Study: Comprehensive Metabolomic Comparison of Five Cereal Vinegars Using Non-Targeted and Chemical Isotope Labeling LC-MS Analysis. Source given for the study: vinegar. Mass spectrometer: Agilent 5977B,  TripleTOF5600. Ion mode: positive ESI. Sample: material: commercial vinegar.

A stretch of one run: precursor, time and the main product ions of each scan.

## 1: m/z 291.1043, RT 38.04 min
69.0464 = 20
93.0679 = 35
109.1043 = 13
161.0553 = 47
184.8893 = 100

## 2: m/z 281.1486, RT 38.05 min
57.0696 = 18
58.0749 = 4
65.0429 = 16
93.0319 = 19
122.0299 = 22
149.0245 = 53
150.0280 = 86
151.0217 = 56
202.0512 = 100
203.0437 = 80
237.1170 = 16
263.1692 = 33

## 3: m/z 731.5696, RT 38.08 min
729.2344 = 7
731.5659 = 100

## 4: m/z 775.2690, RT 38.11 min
207.0283 = 9
221.0853 = 28
222.0836 = 100
223.0834 = 55
224.0899 = 9
281.0553 = 40
296.1072 = 41

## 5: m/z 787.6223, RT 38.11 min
700.5669 = 100

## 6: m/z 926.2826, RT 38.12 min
198.2229 = 43
221.0926 = 28
267.0032 = 19
269.0074 = 12
269.9955 = 19
343.0197 = 28
356.0762 = 11
357.0577 = 100
358.0672 = 29
371.0964 = 11
373.1011 = 33
445.1216 = 8
448.1271 = 24

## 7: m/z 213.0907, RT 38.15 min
70.0645 = 4
78.0479 = 4
131.0850 = 5
141.0678 = 6
143.0619 = 4
145.0708 = 7
169.0780 = 14
184.0890 = 10
194.0640 = 3
195.0876 = 8
196.0867 = 100
197.0929 = 56
211.0994 = 49

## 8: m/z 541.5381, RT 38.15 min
256.2586 = 7
256.2726 = 5
283.2717 = 20
541.5309 = 100

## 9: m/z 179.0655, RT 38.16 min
61.9312 = 8
65.0422 = 100
68.0538 = 8
80.0466 = 17
92.0463 = 9
92.0554 = 37
106.0626 = 69
108.0039 = 50
119.0596 = 62
120.0816 = 31
133.0685 = 22
133.0734 = 55
134.1064 = 50
136.0190 = 33
136.0306 = 33
137.0712 = 34
161.1132 = 48
164.0408 = 85
179.0655 = 83

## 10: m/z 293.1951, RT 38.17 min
65.0365 = 3
65.0426 = 9
91.0560 = 100
149.0214 = 28
167.0860 = 12
201.0472 = 48

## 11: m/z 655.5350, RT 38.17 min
119.0829 = 3
282.2703 = 10
373.2722 = 13
373.2957 = 3
399.3510 = 7
637.5435 = 3
637.5783 = 19
637.6165 = 4
655.5353 = 100

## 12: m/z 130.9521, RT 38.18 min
50.0188 = 27
51.0269 = 48
56.0471 = 10
57.0535 = 3
57.9388 = 23
77.0389 = 100
78.0450 = 17
84.0418 = 40
84.0500 = 8
88.0193 = 12
103.0501 = 34

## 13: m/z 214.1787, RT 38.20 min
70.0698 = 20
128.0732 = 32
172.0801 = 31
178.0665 = 11
197.0912 = 100
198.0990 = 51

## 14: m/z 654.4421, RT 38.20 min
119.0854 = 100
120.0887 = 47
311.2973 = 28

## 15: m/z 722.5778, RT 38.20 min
69.0453 = 4
654.4660 = 44
664.4744 = 16
722.5688 = 100

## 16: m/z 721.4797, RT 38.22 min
69.0467 = 46
119.0880 = 56
397.2672 = 29
653.4010 = 18
653.4557 = 100

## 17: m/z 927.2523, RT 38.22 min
355.0669 = 2
355.0829 = 2
358.0635 = 11
448.1068 = 2
927.2395 = 100

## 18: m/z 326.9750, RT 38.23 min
80.9732 = 6
80.9767 = 13
98.9849 = 100
98.9951 = 13
151.0568 = 4
152.0573 = 24
152.0692 = 9
153.0633 = 4
153.0752 = 7
168.0567 = 42
174.0114 = 19
174.9859 = 5
175.0185 = 19
215.0243 = 11
251.0488 = 9

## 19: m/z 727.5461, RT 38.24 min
74.0990 = 3
111.0449 = 3
120.0936 = 1
654.4678 = 9
686.4228 = 25
727.5456 = 100

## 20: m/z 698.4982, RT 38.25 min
91.0506 = 1
119.0845 = 29
133.0661 = 2
135.0772 = 3
239.2296 = 1
385.2862 = 4
385.3028 = 3
519.3677 = 7
533.3572 = 2
653.3645 = 2
653.4348 = 100
698.4941 = 94

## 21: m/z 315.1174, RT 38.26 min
80.9469 = 100
93.0632 = 43

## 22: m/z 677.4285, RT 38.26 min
641.5522 = 5
677.4264 = 100

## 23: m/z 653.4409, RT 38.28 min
91.0606 = 4
119.0869 = 100
184.8863 = 5
283.2585 = 19

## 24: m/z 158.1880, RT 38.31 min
65.0398 = 7
70.0710 = 5
91.0537 = 29
115.0500 = 57
143.0696 = 100

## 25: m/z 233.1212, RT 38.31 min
113.0833 = 14
215.1122 = 100

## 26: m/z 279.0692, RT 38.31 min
57.0722 = 1
65.0412 = 5
77.0387 = 4
93.0344 = 3
95.0052 = 3
121.0272 = 10
128.0585 = 2
129.0715 = 1
141.0765 = 1
149.0231 = 100
170.0283 = 1
171.0330 = 4
173.0506 = 7
183.0359 = 3
201.0466 = 49
205.0911 = 1

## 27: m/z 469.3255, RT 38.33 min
174.9923 = 15
175.0003 = 46
469.3287 = 100

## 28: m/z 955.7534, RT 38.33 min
657.4932 = 5
955.7394 = 100

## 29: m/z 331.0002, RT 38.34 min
98.9847 = 100
188.0314 = 44
313.1979 = 71

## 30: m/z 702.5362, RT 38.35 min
702.4517 = 6
702.5215 = 100
702.5670 = 27
702.6106 = 28
702.6480 = 3
